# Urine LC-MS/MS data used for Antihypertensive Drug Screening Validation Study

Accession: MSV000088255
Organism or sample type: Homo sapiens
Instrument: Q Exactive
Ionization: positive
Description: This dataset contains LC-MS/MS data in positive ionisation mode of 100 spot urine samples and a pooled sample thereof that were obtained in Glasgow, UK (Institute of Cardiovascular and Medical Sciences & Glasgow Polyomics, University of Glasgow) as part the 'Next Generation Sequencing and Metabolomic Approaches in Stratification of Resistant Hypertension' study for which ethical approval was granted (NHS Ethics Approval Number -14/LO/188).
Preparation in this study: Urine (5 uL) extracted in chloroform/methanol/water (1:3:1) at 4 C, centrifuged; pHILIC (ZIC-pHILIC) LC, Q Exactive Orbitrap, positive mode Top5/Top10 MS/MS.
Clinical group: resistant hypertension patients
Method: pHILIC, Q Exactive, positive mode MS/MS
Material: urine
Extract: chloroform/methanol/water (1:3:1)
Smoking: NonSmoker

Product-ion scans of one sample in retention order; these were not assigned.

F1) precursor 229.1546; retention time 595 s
58.0652 (85)  60.0811 (57)  70.0651 (639)  96.0810 (67)  114.0553 (45)  114.0912 (30)  142.0866 (282)  229.1532 (999)

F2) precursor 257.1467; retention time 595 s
74.0964 (173)  140.0679 (999)  212.0952 (183)  257.1487 (61)

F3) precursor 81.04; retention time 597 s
53.9978 (312)  54.0343 (999)

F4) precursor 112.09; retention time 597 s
67.0420 (89)  68.0257 (49)  68.0496 (41)  95.0364 (999)  95.0601 (697)

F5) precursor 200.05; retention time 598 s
56.9652 (927)  98.9867 (48)  116.9967 (218)  135.0080 (999)  153.0183 (120)  158.0248 (118)  158.0757 (70)  177.0284 (207)
182.0769 (388)

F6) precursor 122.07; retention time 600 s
58.0656 (448)  61.0108 (54)  61.0398 (999)  62.0370 (376)  62.0430 (517)  79.0211 (51)

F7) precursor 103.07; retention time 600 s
61.0398 (999)  62.0370 (278)  62.0431 (435)

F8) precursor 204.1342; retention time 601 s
57.0452 (180)  70.0649 (30)  71.0492 (467)  71.0605 (387)  85.0285 (382)  134.0813 (150)  145.0494 (30)  158.1282 (240)
173.0923 (26)  204.1359 (999)

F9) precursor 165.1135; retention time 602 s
66.0340 (369)  84.0174 (47)  107.0604 (999)  119.0301 (78)  123.0548 (43)  124.0869 (377)  137.0412 (85)  142.0464 (67)
148.0869 (618)  165.1135 (347)

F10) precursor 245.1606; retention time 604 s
70.0650 (746)  71.0494 (122)  71.0607 (409)  115.0871 (139)  116.0711 (160)  157.0962 (139)  158.0813 (265)  175.1077 (190)
214.1199 (104)  245.1593 (999)

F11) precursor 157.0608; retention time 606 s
81.0447 (64)  82.0525 (420)  83.0606 (351)  111.0553 (999)  157.0607 (275)

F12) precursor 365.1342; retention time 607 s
94.0649 (108)  96.0444 (67)  110.0597 (110)  138.0555 (999)

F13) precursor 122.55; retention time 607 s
58.0652 (122)  61.0398 (999)  62.0370 (268)  62.0431 (510)  63.0442 (162)  90.0353 (49)  119.0297 (72)

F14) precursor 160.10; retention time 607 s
71.0606 (42)  116.0472 (999)  142.0865 (46)  160.0968 (276)

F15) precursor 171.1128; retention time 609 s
57.0575 (98)  61.0397 (53)  72.0447 (108)  84.0802 (104)  89.0707 (56)  98.0232 (82)  108.0810 (134)  125.1078 (999)
171.1134 (897)

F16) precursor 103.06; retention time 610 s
61.0398 (999)  62.0370 (293)  62.0434 (442)

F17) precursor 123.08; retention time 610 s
61.0398 (999)  62.0369 (43)  62.0429 (107)  63.0441 (942)  119.0300 (50)

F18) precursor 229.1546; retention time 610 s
58.0656 (96)  60.0812 (53)  68.0496 (27)  70.0650 (633)  96.0811 (74)  114.0555 (49)  124.0762 (31)  142.0866 (282)
229.1532 (999)

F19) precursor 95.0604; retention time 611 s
53.9978 (999)  54.0343 (620)  95.0599 (420)

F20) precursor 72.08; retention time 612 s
50.9682 (14)  54.3665 (16)  55.0548 (200)  57.0573 (105)  69.0498 (16)  72.0810 (999)

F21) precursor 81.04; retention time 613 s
53.9978 (299)  54.0343 (999)

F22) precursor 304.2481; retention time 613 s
53.0023 (59)  55.0544 (118)  69.0700 (734)  111.1164 (999)  199.1681 (128)

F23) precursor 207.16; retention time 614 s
55.0546 (103)  57.0700 (222)  89.0595 (999)  101.0964 (71)  107.0614 (54)  107.0698 (60)  124.0867 (73)  133.0858 (187)
151.0976 (84)  165.1130 (57)

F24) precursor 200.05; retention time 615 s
56.9652 (999)  98.9867 (85)  116.9969 (345)  135.0081 (928)  153.0180 (200)  158.0248 (108)  159.0186 (54)  177.0284 (180)

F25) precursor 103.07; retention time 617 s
61.0397 (999)  62.0369 (297)  62.0434 (419)

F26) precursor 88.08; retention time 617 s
53.0026 (52)  70.0650 (999)  71.0486 (50)

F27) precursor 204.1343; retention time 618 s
57.0452 (165)  71.0493 (414)  71.0607 (354)  88.0753 (35)  88.0871 (37)  99.0437 (34)  117.0546 (35)  134.0816 (115)
158.1286 (285)  204.1330 (999)

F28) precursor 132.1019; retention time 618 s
69.0336 (102)  87.0442 (999)  88.0753 (55)  114.0912 (382)  132.1026 (580)

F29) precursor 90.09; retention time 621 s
70.0649 (108)  72.0810 (999)  90.0912 (492)

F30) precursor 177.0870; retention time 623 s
70.0650 (489)  71.0492 (999)  88.0753 (79)  114.0553 (88)  131.0816 (192)  134.0816 (60)  160.0603 (57)
